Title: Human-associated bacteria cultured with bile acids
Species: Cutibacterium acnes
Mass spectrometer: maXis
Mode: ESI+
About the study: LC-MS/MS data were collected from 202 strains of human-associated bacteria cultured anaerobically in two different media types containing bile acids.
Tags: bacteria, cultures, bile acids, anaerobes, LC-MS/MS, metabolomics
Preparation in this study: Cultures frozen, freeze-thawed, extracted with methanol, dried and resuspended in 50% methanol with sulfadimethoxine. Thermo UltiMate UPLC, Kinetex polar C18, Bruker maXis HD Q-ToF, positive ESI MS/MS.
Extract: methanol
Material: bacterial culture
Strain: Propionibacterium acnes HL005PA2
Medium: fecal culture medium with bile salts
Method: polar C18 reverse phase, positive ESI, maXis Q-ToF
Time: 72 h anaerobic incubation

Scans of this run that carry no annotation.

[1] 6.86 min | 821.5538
mz: [86.0965, 184.0742, 185.0755, 216.9239, 638.6056, 642.5798, 766.5746, 817.6722, 818.6899, 821.5518]
rel: [5, 100, 13, 6, 4, 5, 6, 4, 5, 12]

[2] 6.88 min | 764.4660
mz: [90.9776, 158.9651, 184.0729, 185.0759, 216.9174, 226.9519, 291.1629, 362.9212, 560.5087, 762.5885]
rel: [22, 13, 100, 8, 3, 38, 3, 4, 18, 5]

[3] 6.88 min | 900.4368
mz: [90.9756, 158.9652, 216.9413, 226.9529, 227.9566, 352.9086, 362.9297, 420.8916, 488.9009, 560.5031]
rel: [13, 46, 8, 100, 9, 13, 16, 6, 7, 17]

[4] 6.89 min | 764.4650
mz: [90.9775, 124.9999, 158.9626, 164.0107, 184.0736, 226.9527, 264.2748, 352.9002, 560.4969, 762.6023]
rel: [12, 4, 20, 4, 100, 22, 5, 5, 4, 3]

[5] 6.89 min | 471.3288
mz: [91.0550, 104.9912, 188.1459, 200.9510, 226.9653, 240.2373, 336.9353, 362.2705, 455.3235, 471.3311]
rel: [11, 12, 10, 24, 10, 13, 11, 11, 10, 100]

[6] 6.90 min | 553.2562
mz: [158.9621, 262.8758, 354.0557, 382.2950, 419.1865, 437.2580, 550.6315, 551.3604, 551.6321, 553.2549]
rel: [3, 3, 3, 3, 4, 4, 18, 4, 6, 100]

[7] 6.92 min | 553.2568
mz: [217.0211, 252.2688, 282.2792, 419.1787, 427.2743, 540.0988, 548.9689, 550.6318, 551.6328, 553.2545]
rel: [2, 2, 3, 8, 3, 2, 2, 10, 7, 100]

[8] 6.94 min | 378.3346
mz: [83.0618, 97.1060, 135.0063, 136.0762, 149.1317, 184.8965, 204.1409, 309.1243, 317.1480, 378.3367]
rel: [10, 15, 8, 8, 8, 11, 8, 7, 9, 100]

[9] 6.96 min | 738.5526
mz: [184.0728, 185.0770, 200.9530, 226.9508, 558.4834, 559.4924, 682.4813, 683.4841, 735.5018, 738.5513]
rel: [37, 9, 6, 9, 26, 10, 23, 5, 10, 100]

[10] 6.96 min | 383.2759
mz: [123.0443, 176.1183, 184.0756, 184.8880, 196.0903, 249.0802, 264.2755, 314.3370, 315.1807, 383.2732]
rel: [13, 8, 16, 7, 8, 10, 7, 9, 8, 100]

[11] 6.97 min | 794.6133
mz: [90.9793, 146.9860, 184.0745, 226.9510, 388.8477, 456.8376, 606.5505, 612.5750, 725.5586, 794.6132]
rel: [4, 4, 12, 8, 4, 4, 4, 4, 6, 100]

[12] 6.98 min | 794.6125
mz: [184.0743, 200.9485, 226.9543, 388.8609, 543.4948, 612.5657, 666.4853, 736.5856, 738.5406, 794.6121]
rel: [8, 4, 4, 8, 5, 5, 6, 4, 4, 100]

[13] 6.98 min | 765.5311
mz: [90.9777, 120.9672, 125.0007, 158.9654, 184.0745, 185.0751, 226.9530, 437.2040, 762.6002, 765.5310]
rel: [5, 5, 6, 13, 100, 11, 37, 4, 5, 50]

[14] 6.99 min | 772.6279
mz: [158.9664, 184.0741, 226.9510, 252.2655, 264.2684, 265.2696, 282.2784, 574.5558, 575.5605, 592.5614]
rel: [12, 87, 61, 13, 100, 21, 12, 18, 15, 17]

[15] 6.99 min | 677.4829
mz: [90.9763, 184.0691, 200.9519, 226.9531, 265.2746, 292.2972, 336.9242, 674.6728, 675.5496, 677.4831]
rel: [5, 6, 69, 8, 5, 5, 9, 5, 5, 100]

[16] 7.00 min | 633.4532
mz: [90.9756, 158.9644, 226.9511, 227.9491, 252.2638, 264.2632, 294.8697, 362.9288, 631.4776, 633.4507]
rel: [12, 37, 100, 5, 10, 18, 5, 4, 5, 83]

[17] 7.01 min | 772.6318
mz: [158.9632, 184.0727, 226.9507, 252.2685, 264.2692, 265.2718, 282.2813, 574.5539, 592.5664, 754.6160]
rel: [15, 71, 38, 19, 100, 26, 13, 20, 21, 7]

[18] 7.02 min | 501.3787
mz: [90.9768, 158.9641, 184.8923, 226.9527, 252.8761, 264.2683, 294.8697, 294.9556, 336.2208, 501.3770]
rel: [29, 23, 5, 14, 4, 2, 2, 2, 2, 100]
